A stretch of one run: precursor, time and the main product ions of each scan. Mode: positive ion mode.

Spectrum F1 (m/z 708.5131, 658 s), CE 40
[57.071,350] | [198.854,198] | [251.048,331] | [300.943,618] | [300.986,535] | [327.078,927] | [383.141,257] | [439.202,816] | [495.269,764] | [547.186,225] | [551.337,286] | [607.393,588] | [640.496,413] | [663.450,1000]

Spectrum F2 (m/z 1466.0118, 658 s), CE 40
[300.941,88] | [300.984,138] | [521.308,59] | [523.319,94] | [545.098,40] | [710.321,61] | [803.563,896] | [804.568,1000] | [805.566,86] | [1242.115,42]

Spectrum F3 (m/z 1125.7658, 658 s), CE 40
[137.923,60] | [300.946,530] | [300.989,234] | [339.023,66] | [362.374,68] | [443.334,60] | [463.319,533] | [482.262,72] | [542.800,67] | [567.165,63] | [685.435,1000] | [715.555,251] | [785.489,333] | [786.490,78]

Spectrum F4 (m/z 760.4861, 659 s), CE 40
[86.097,138] | [124.938,376] | [125.000,126] | [142.948,84] | [184.074,619] | [185.077,150] | [186.078,57] | [198.975,30] | [300.951,42] | [430.211,33] | [437.204,1000] | [438.208,38] | [448.222,26] | [760.482,581]

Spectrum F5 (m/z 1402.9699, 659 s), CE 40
[105.070,25] | [106.989,22] | [107.086,35] | [109.101,55] | [123.117,28] | [142.870,20] | [216.101,187] | [300.955,44] | [306.280,47] | [337.272,25] | [599.503,1000] | [600.508,49] | [740.516,44]

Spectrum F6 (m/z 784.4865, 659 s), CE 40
[60.082,37] | [86.097,215] | [124.938,144] | [125.000,178] | [142.948,31] | [167.980,102] | [176.992,24] | [184.073,1000] | [185.077,38] | [185.990,28] | [325.211,27] | [439.222,27] | [461.204,50] | [784.478,229]

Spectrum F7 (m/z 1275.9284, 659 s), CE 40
[242.986,40] | [300.934,59] | [300.975,256] | [590.231,36] | [600.815,33] | [613.481,457] | [614.483,51] | [685.436,1000] | [686.436,151] | [710.760,82]

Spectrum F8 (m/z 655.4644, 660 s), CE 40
[53.055,137] | [95.086,163] | [288.350,155] | [300.968,1000] | [317.209,538] | [319.194,326] | [337.205,306] | [359.422,132]

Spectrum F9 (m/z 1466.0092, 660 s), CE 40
[228.924,17] | [300.964,124] | [354.853,23] | [521.308,66] | [523.323,64] | [643.090,20] | [677.672,22] | [710.852,45] | [787.416,20] | [803.565,1000] | [804.565,81] | [917.762,21] | [1032.467,22] | [1342.499,20]

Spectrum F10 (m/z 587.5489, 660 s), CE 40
[69.071,5] | [81.071,5] | [95.086,6] | [300.937,6] | [300.979,18] | [587.546,1000]

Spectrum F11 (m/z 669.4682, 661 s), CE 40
[55.055,11] | [66.040,10] | [95.086,17] | [109.102,14] | [184.073,26] | [300.945,19] | [300.981,23] | [313.098,11] | [333.203,15] | [335.220,14] | [339.153,20] | [591.896,12] | [669.468,1000]

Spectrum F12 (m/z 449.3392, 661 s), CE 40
[81.071,186] | [90.977,745] | [188.046,190] | [189.050,224] | [300.974,1000] | [333.337,171] | [381.296,338]

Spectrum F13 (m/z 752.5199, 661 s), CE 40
[57.071,136] | [67.055,238] | [69.071,109] | [71.073,122] | [81.070,260] | [86.097,684] | [95.086,233] | [146.982,1000] | [262.253,329] | [300.950,102] | [569.453,551] | [685.435,576] | [693.447,581] | [752.515,677]

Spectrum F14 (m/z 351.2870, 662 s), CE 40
[73.975,9] | [90.977,29] | [136.018,10] | [215.116,94] | [215.142,16] | [218.869,16] | [240.172,9] | [282.906,15] | [297.990,8] | [300.965,33] | [319.194,35] | [322.954,10] | [337.204,25] | [351.287,1000]

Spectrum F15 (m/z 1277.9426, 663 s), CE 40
[300.950,182] | [300.993,66] | [378.150,17] | [615.493,242] | [615.587,24] | [685.299,39] | [685.436,1000] | [686.440,106] | [687.430,25] | [717.248,64] | [1157.121,19] | [1251.143,17]

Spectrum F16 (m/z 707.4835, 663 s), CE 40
[81.070,59] | [90.977,93] | [142.877,39] | [184.074,125] | [300.968,355] | [380.680,50] | [514.721,46] | [639.494,488] | [707.491,1000]

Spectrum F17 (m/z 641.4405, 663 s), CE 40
[300.943,1000] | [300.987,825]

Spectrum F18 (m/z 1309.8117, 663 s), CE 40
[118.128,37] | [213.961,482] | [213.987,125] | [300.974,138] | [647.364,1000] | [648.366,831] | [685.436,790] | [686.440,835] | [1102.832,47]

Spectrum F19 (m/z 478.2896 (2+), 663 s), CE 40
[67.055,70] | [81.070,76] | [95.086,80] | [98.976,112] | [110.975,70] | [158.997,88] | [170.997,79] | [319.194,162] | [337.205,126] | [337.273,272] | [338.167,149] | [350.167,477] | [350.668,109] | [478.284,1000]

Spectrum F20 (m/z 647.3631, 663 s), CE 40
[71.926,29] | [71.931,19] | [71.940,6] | [300.964,34] | [647.363,1000]

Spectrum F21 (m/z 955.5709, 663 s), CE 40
[124.060,14] | [300.948,92] | [300.990,34] | [338.132,16] | [520.642,14] | [682.255,16] | [710.470,44] | [955.562,1000]

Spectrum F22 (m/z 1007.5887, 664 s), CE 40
[300.963,903] | [447.067,143] | [659.361,180] | [709.911,148] | [710.038,253] | [939.605,1000] | [990.663,180]

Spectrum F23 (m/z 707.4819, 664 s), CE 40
[90.977,63] | [184.074,119] | [300.958,365] | [639.494,503] | [640.508,42] | [707.486,1000]

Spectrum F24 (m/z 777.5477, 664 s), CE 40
[60.081,35] | [67.055,20] | [71.073,20] | [81.070,21] | [86.097,211] | [87.100,30] | [95.086,19] | [125.000,197] | [146.982,18] | [184.074,1000] | [185.077,130] | [300.978,48] | [473.198,25] | [777.550,883]

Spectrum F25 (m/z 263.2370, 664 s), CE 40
[55.055,86] | [64.978,201] | [67.055,317] | [69.071,91] | [79.055,92] | [81.071,392] | [93.070,130] | [95.086,405] | [97.065,91] | [109.102,196] | [123.117,99] | [133.101,88] | [245.226,162] | [263.236,1000]

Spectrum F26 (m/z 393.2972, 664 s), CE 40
[281.173,13] | [300.953,12] | [393.297,1000]

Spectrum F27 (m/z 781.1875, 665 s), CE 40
[60.082,33] | [71.074,22] | [86.097,233] | [87.100,11] | [98.984,22] | [104.108,17] | [125.000,208] | [146.981,16] | [184.073,1000] | [185.077,54] | [217.935,14]

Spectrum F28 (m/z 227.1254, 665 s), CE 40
[90.977,1000] | [158.964,180]

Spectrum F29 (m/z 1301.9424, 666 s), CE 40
[300.964,115] | [434.651,11] | [569.095,14] | [639.496,465] | [639.618,23] | [640.499,35] | [685.435,1000] | [685.543,15] | [686.439,104] | [710.081,38] | [827.486,15]

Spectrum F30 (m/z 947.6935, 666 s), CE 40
[67.055,52] | [69.070,26] | [79.055,22] | [81.070,34] | [91.054,23] | [93.070,29] | [95.086,39] | [105.070,28] | [300.964,63] | [317.209,39] | [819.201,25] | [859.598,25] | [929.690,33] | [947.695,1000]

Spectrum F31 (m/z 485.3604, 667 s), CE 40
[53.028,11] | [53.927,25] | [53.930,21] | [56.929,11] | [67.055,12] | [90.977,22] | [186.968,13] | [219.063,14] | [300.949,68] | [348.241,13] | [485.360,1000]

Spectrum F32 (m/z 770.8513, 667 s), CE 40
[60.081,41] | [71.074,20] | [86.097,216] | [87.100,15] | [98.985,19] | [104.107,14] | [125.000,180] | [184.073,1000] | [185.077,80] | [186.078,25] | [300.975,16]

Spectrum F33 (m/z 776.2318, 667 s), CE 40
[60.082,40] | [73.047,33] | [86.097,217] | [91.058,26] | [98.984,17] | [104.107,22] | [125.000,160] | [184.073,1000] | [185.077,53] | [186.078,39] | [299.061,27] | [300.948,18] | [355.069,22] | [437.204,45]

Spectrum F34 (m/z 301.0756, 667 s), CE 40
[81.070,17] | [107.086,18] | [133.101,18] | [189.016,17] | [245.079,66] | [270.976,25] | [284.993,32] | [287.006,31] | [301.078,1000]

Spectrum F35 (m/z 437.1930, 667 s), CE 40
[76.045,7] | [81.070,12] | [90.977,30] | [214.262,122] | [300.943,17] | [301.212,40] | [303.120,12] | [369.197,14] | [437.191,1000]

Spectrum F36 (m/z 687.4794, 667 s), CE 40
[217.907,310] | [217.929,672] | [300.965,544] | [599.393,1000] | [669.461,254] | [672.420,291]

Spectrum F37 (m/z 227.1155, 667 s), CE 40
[90.977,1000] | [158.964,192] | [213.958,19]

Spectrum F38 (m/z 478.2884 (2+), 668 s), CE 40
[81.071,81] | [90.977,72] | [95.086,86] | [98.976,130] | [110.976,73] | [158.997,78] | [170.997,102] | [319.194,162] | [337.205,121] | [337.275,91] | [338.167,170] | [350.167,478] | [350.669,137] | [478.283,1000]

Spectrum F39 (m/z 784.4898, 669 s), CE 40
[60.082,38] | [71.074,19] | [86.097,216] | [98.985,21] | [104.107,15] | [124.938,26] | [125.000,167] | [184.073,1000] | [185.077,41] | [186.078,16]

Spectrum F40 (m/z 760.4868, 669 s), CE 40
[60.082,43] | [71.074,19] | [86.097,216] | [87.100,49] | [98.985,23] | [124.938,125] | [125.000,201] | [142.948,30] | [184.073,1000] | [185.077,261] | [186.078,100] | [300.969,25] | [437.204,344] | [438.207,29]

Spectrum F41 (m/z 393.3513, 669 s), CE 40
[69.070,128] | [81.071,226] | [93.070,109] | [95.086,148] | [105.070,110] | [107.086,116] | [121.101,108] | [145.101,142] | [147.117,116] | [157.100,181] | [159.117,120] | [281.172,264] | [300.950,227] | [393.347,1000]

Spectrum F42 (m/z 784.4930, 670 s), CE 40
[60.082,34] | [71.074,19] | [86.097,221] | [98.985,21] | [104.107,17] | [124.938,18] | [125.000,180] | [184.073,1000] | [185.077,36] | [186.078,13] | [300.961,16]

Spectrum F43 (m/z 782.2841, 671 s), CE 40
[60.082,37] | [71.074,19] | [86.097,208] | [98.985,17] | [104.107,13] | [125.000,164] | [184.073,1000] | [185.077,29] | [300.951,14]

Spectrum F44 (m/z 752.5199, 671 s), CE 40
[57.071,145] | [67.055,229] | [71.074,125] | [71.086,109] | [81.070,244] | [86.097,711] | [95.086,243] | [125.000,127] | [146.982,1000] | [184.074,571] | [262.253,315] | [569.454,565] | [693.447,566] | [752.518,763]

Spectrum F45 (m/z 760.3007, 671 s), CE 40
[60.082,37] | [62.024,30] | [71.074,23] | [86.097,218] | [87.100,34] | [98.985,24] | [124.938,29] | [125.000,195] | [184.073,1000] | [185.077,181] | [186.078,42] | [214.192,41] | [437.203,70] | [760.297,43]

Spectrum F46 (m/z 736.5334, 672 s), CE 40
[60.081,30] | [86.097,152] | [87.100,36] | [125.000,120] | [184.073,663] | [185.077,181] | [186.078,74] | [236.149,36] | [300.963,27] | [313.274,26] | [320.256,21] | [433.232,135] | [482.308,37] | [736.532,1000]

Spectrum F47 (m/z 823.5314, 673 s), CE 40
[86.097,90] | [104.993,182] | [125.000,85] | [137.019,111] | [184.074,373] | [259.079,553] | [281.061,228] | [299.072,593] | [308.067,84] | [325.212,419] | [521.309,584] | [543.291,106] | [561.301,1000] | [823.523,256]

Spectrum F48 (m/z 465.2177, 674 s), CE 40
[90.977,379] | [158.965,38] | [329.243,1000] | [330.246,84] | [397.230,189] | [398.234,13] | [465.221,43]

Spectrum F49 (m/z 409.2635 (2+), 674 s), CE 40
[67.055,123] | [81.070,197] | [90.977,421] | [95.086,171] | [214.636,115] | [226.951,112] | [272.945,186] | [319.194,1000] | [320.198,173] | [337.205,666] | [338.208,141] | [351.221,93] | [409.261,765] | [499.326,167]

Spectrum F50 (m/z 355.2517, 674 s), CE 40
[56.964,76] | [56.967,87] | [73.044,89] | [73.050,202] | [91.053,51] | [91.060,219] | [268.979,113] | [285.010,234] | [286.011,40] | [323.226,259] | [324.228,29] | [341.236,1000] | [342.240,88] | [355.247,59]

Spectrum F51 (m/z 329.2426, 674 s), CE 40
[297.046,6] | [300.946,11] | [329.243,1000]

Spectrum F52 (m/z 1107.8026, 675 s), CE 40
[97.051,69] | [259.079,181] | [284.865,62] | [299.072,80] | [300.976,343] | [359.432,60] | [521.308,211] | [561.299,235] | [665.955,66] | [710.360,109] | [710.478,82] | [801.549,1000] | [802.553,176] | [823.529,382]

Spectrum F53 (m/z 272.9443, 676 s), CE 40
[90.977,1000] | [95.086,14] | [105.070,14] | [133.101,13] | [204.957,227] | [204.979,11] | [205.959,17] | [216.915,48] | [241.069,15]

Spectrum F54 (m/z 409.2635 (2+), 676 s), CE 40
[67.055,133] | [81.070,184] | [85.029,88] | [90.977,413] | [95.086,155] | [226.952,132] | [272.945,190] | [319.195,1000] | [320.198,178] | [337.205,654] | [338.208,110] | [351.222,88] | [409.261,749] | [499.327,181]

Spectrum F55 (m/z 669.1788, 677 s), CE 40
[60.045,42] | [81.070,60] | [90.977,588] | [98.969,50] | [125.001,45] | [158.964,218] | [226.951,339] | [268.733,51] | [300.940,226] | [300.984,339] | [329.243,682] | [333.202,76] | [397.227,171] | [465.217,1000]

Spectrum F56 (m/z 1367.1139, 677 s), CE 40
[96.033,99] | [144.025,122] | [300.885,144] | [300.945,685] | [301.009,380] | [301.057,170] | [450.857,121] | [587.553,222] | [715.300,151] | [801.547,878] | [802.553,1000]

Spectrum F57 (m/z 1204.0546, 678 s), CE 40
[156.965,45] | [164.952,46] | [219.175,58] | [300.946,204] | [301.005,104] | [301.901,50] | [543.012,51] | [587.548,1000] | [588.555,68] | [712.669,57] | [996.571,53] | [1067.710,54] | [1109.405,48] | [1116.985,49]

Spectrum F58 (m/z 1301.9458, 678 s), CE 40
[218.109,202] | [218.135,116] | [253.755,49] | [300.953,87] | [300.983,50] | [308.845,47] | [639.497,576] | [640.500,71] | [664.796,60] | [685.436,1000] | [686.440,94] | [829.084,48] | [988.185,52]

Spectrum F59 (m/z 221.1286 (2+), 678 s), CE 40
[58.066,187] | [90.977,565] | [95.086,9] | [96.081,59] | [136.112,11] | [138.092,87] | [148.075,16] | [160.076,15] | [162.128,35] | [178.125,11] | [192.986,13] | [203.156,13] | [214.585,49] | [221.130,1000]

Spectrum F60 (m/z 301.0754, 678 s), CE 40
[164.930,20] | [216.090,66] | [227.053,20] | [236.875,18] | [245.079,52] | [270.977,20] | [283.283,57] | [284.990,23] | [287.007,22] | [301.078,1000]

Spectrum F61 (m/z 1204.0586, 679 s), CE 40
[147.115,58] | [294.848,58] | [300.960,305] | [587.550,1000] | [588.553,84] | [945.835,70] | [959.670,73] | [978.817,66] | [1138.843,68]

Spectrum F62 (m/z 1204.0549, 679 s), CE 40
[295.116,32] | [300.944,88] | [300.985,90] | [371.686,37] | [459.543,35] | [587.549,1000] | [588.551,74] | [711.126,56] | [737.430,37]

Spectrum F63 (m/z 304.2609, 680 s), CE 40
[55.055,7] | [58.032,6] | [67.055,7] | [81.070,7] | [90.977,182] | [91.055,7] | [98.060,8] | [163.057,6] | [214.900,6] | [236.908,20] | [279.791,6] | [300.947,31] | [300.989,14] | [304.261,1000]

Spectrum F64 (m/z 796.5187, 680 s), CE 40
[67.055,42] | [71.074,97] | [81.071,47] | [86.097,507] | [125.000,168] | [146.982,55] | [162.956,306] | [184.074,1000] | [300.964,40] | [337.274,62] | [613.471,60] | [737.455,324] | [738.461,68] | [796.525,230]

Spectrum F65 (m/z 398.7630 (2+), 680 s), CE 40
[56.966,131] | [86.097,430] | [125.000,159] | [163.015,186] | [262.923,76] | [313.205,106] | [319.194,1000] | [320.198,190] | [330.246,70] | [337.205,731] | [338.208,114] | [351.220,89] | [478.329,837] | [479.333,197]

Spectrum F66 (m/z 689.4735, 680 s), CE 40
[59.990,24] | [178.007,26] | [241.111,26] | [285.719,24] | [300.936,50] | [300.987,45] | [309.267,24] | [322.231,25] | [323.100,38] | [689.475,1000]

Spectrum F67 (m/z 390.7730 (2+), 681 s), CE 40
[71.074,63] | [86.097,370] | [125.000,140] | [149.023,92] | [163.016,154] | [213.958,180] | [303.217,349] | [304.218,73] | [321.227,1000] | [322.230,251] | [335.243,103] | [339.238,178] | [478.329,917] | [479.332,161]

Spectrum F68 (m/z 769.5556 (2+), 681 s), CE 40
[125.000,277] | [163.016,268] | [182.990,89] | [184.074,615] | [185.077,63] | [443.254,69] | [478.330,392] | [479.335,71] | [502.329,1000] | [503.334,138] | [575.500,63] | [780.540,112] | [1036.781,203] | [1037.782,146]

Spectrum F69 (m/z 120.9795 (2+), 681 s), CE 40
[51.966,129] | [56.190,128] | [56.966,120] | [61.288,118] | [62.506,269] | [70.981,115] | [85.055,127] | [88.953,1000] | [93.022,224] | [104.948,336] | [106.964,291]

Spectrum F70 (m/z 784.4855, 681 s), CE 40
[60.082,31] | [71.074,20] | [86.097,212] | [98.985,19] | [104.107,14] | [124.938,72] | [125.000,174] | [142.948,20] | [146.982,22] | [184.073,1000] | [185.077,28] | [216.061,17] | [461.204,158] | [725.467,14]

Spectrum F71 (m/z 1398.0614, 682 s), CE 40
[146.981,566] | [170.949,118] | [184.073,156] | [300.964,1000] | [357.298,133] | [709.507,281] | [721.482,167] | [753.101,117] | [780.559,700] | [781.557,726]

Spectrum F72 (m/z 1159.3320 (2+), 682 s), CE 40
[300.936,59] | [300.979,120] | [502.326,62] | [575.502,59] | [597.489,114] | [598.486,56] | [721.476,214] | [722.479,86] | [780.551,1000] | [781.554,387] | [782.556,67] | [1538.114,200] | [1539.117,178] | [1540.141,57]

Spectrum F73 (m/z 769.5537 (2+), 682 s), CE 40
[125.000,251] | [163.016,214] | [182.991,67] | [184.074,481] | [443.258,64] | [478.329,380] | [479.332,63] | [502.329,1000] | [503.333,176] | [780.535,149] | [781.545,60] | [1036.782,222] | [1037.786,139] | [1060.773,61]

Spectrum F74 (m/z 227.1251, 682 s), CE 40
[90.977,1000] | [158.964,176]

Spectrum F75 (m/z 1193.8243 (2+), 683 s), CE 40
[300.967,767] | [479.796,76] | [575.497,107] | [597.476,178] | [711.258,132] | [721.470,237] | [780.550,1000] | [781.553,450] | [782.549,89] | [840.209,87] | [1017.905,82] | [1538.119,416] | [1539.110,414]

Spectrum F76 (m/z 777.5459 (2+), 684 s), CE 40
[125.000,29] | [146.982,18] | [163.016,22] | [184.074,36] | [215.104,25] | [473.199,16] | [478.330,40] | [502.330,50] | [575.507,15] | [649.425,27] | [649.925,15] | [719.463,21] | [777.549,1000] | [1052.759,21]

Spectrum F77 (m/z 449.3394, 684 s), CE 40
[64.928,12] | [86.097,16] | [90.977,36] | [119.120,12] | [224.276,13] | [274.718,13] | [300.939,26] | [300.980,66] | [371.340,14] | [442.434,14] | [449.341,1000]

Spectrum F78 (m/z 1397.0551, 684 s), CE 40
[146.982,247] | [300.881,125] | [300.943,522] | [301.001,279] | [301.066,103] | [498.781,113] | [504.395,96] | [715.662,141] | [721.473,299] | [780.551,1000] | [781.548,175]

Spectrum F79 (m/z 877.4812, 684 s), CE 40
[124.938,51] | [197.867,18] | [239.081,18] | [268.981,46] | [286.990,1000] | [300.952,111] | [305.001,37] | [366.839,20] | [437.201,41] | [459.189,53] | [673.869,21] | [710.272,34] | [761.469,18] | [877.480,393]

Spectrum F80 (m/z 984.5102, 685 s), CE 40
[86.097,293] | [146.982,406] | [166.075,162] | [300.954,798] | [301.004,359] | [301.175,171] | [710.338,180] | [780.555,1000] | [950.133,208]

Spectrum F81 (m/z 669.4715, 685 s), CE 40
[53.966,21] | [186.783,26] | [188.066,22] | [300.973,181] | [333.203,46] | [499.715,28] | [669.468,1000]

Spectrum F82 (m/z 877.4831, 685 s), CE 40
[86.097,21] | [124.938,42] | [142.949,28] | [259.872,22] | [268.979,59] | [286.990,1000] | [300.943,68] | [300.986,69] | [305.004,40] | [338.023,23] | [437.202,42] | [459.188,53] | [710.409,56] | [877.477,345]

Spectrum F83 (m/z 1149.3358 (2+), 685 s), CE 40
[163.015,266] | [184.074,202] | [217.318,218] | [300.957,84] | [443.254,76] | [478.331,285] | [479.330,67] | [502.328,560] | [503.334,258] | [780.549,80] | [1020.714,257] | [1021.214,247] | [1021.713,158] | [1149.336,1000]

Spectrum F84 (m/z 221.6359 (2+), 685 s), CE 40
[58.066,343] | [90.977,1000] | [96.081,113] | [136.112,20] | [138.091,153] | [148.076,21] | [160.076,27] | [162.128,76] | [178.123,19] | [192.985,69] | [193.986,20] | [203.155,23] | [214.668,97] | [300.951,18]

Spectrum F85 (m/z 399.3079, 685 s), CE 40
[56.966,206] | [71.074,106] | [86.097,498] | [110.976,55] | [125.000,168] | [163.015,177] | [184.073,72] | [313.205,109] | [319.194,1000] | [320.198,216] | [337.205,708] | [338.208,164] | [351.221,81] | [399.308,203]

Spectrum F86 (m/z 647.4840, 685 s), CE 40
[71.940,37] | [71.944,28] | [184.074,41] | [300.947,101] | [300.990,43] | [335.219,58] | [391.244,24] | [410.391,18] | [616.270,18] | [647.485,1000]

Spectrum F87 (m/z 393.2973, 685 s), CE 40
[55.055,6] | [81.070,9] | [83.086,7] | [95.086,5] | [107.085,5] | [281.172,10] | [300.947,17] | [300.989,8] | [393.297,1000]

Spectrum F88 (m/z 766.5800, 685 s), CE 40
[86.097,12] | [146.982,9] | [184.074,13] | [300.964,35] | [484.325,38] | [604.533,8] | [709.495,9] | [766.580,1000]

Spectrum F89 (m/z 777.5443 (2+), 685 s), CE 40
[125.000,61] | [146.982,52] | [163.015,67] | [180.957,41] | [184.073,59] | [319.194,41] | [473.198,58] | [478.329,122] | [502.329,133] | [649.423,78] | [649.923,56] | [719.461,64] | [777.548,1000] | [1052.749,47]

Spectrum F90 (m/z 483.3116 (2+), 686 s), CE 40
[67.055,219] | [69.071,234] | [81.070,259] | [95.086,233] | [155.019,518] | [173.030,240] | [211.063,228] | [300.966,404] | [321.228,498] | [323.244,204] | [342.179,357] | [343.187,421] | [451.354,336] | [483.305,1000]

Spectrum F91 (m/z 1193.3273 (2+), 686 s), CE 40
[300.942,348] | [300.984,363] | [351.053,93] | [389.843,107] | [597.491,206] | [598.486,116] | [709.881,247] | [721.481,197] | [780.552,1000] | [781.546,477] | [1057.638,104] | [1538.106,350] | [1539.105,356] | [1988.084,119]

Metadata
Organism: Triticum aestivum
Acquired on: Thermo Q Exactive HF-X Orbitrap
Strain: Zhengmai 7698
Method: positive polarity, C18
Material: grain
Extract: 80% methanol
Sample: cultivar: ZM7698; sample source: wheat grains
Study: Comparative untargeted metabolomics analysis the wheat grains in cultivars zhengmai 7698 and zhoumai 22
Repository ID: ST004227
